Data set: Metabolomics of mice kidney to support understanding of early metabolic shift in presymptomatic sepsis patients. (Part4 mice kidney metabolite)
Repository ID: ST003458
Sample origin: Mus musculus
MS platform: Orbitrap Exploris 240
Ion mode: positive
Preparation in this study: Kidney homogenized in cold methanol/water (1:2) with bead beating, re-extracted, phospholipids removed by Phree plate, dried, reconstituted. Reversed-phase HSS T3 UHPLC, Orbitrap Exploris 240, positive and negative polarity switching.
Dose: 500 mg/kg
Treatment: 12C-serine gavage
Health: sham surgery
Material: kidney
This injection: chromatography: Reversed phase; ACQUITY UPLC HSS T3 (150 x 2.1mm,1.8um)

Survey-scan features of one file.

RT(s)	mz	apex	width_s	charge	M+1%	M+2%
434	84.960	2.4e5	13	-	-	-
435	155.047	1.3e6	3	-	-	-
435	101.060	3.4e5	5	-	-	-
435	863.216	6.5e5	5	-	-	-
435	486.168	5.5e5	3	-	-	-
435	392.255	5.3e5	3	-	-	-
436	88.021	1.0e6	3	-	-	-
436	863.465	9.8e5	5	-	-	-
436	843.731	6.3e5	3	-	-	-
436	179.107	6.2e5	5	-	-	-
436	163.060	5.0e5	3	-	-	-
436	181.071	4.8e5	3	-	-	-
436	675.389	4.3e5	3	-	-	-
436	843.480	3.5e5	3	-	-	-
436	791.413	2.8e5	3	-	-	-
437	231.207	1.8e6	3	-	-	-
437	769.331	1.1e6	3	-	-	-
437	189.112	9.8e5	4	-	-	-
437	797.986	9.7e5	3	-	-	-
437	747.428	9.7e5	3	-	-	-
437	769.231	9.3e5	3	-	-	-
437	171.102	8.9e5	3	-	-	-
437	225.043	8.9e5	3	-	-	-
437	769.431	8.4e5	3	-	-	-
437	203.128	8.0e5	3	-	-	-
437	854.921	7.5e5	3	-	-	-
437	151.112	7.0e5	4	-	-	-
437	746.928	6.5e5	3	-	-	-
437	775.937	6.4e5	3	-	-	-
437	747.680	6.0e5	3	-	-	-
437	133.101	5.6e5	3	-	-	-
437	794.443	4.7e5	3	3	84	-
437	93.070	4.5e5	3	-	-	-
437	675.188	4.3e5	3	-	-	-
437	854.363	4.3e5	3	3	187	-
437	223.131	3.9e5	3	-	-	-
437	107.085	3.4e5	5	-	-	-
437	183.102	3.3e5	9	-	-	-
437	169.122	2.8e5	10	-	-	-
437	817.432	2.4e5	3	-	-	-
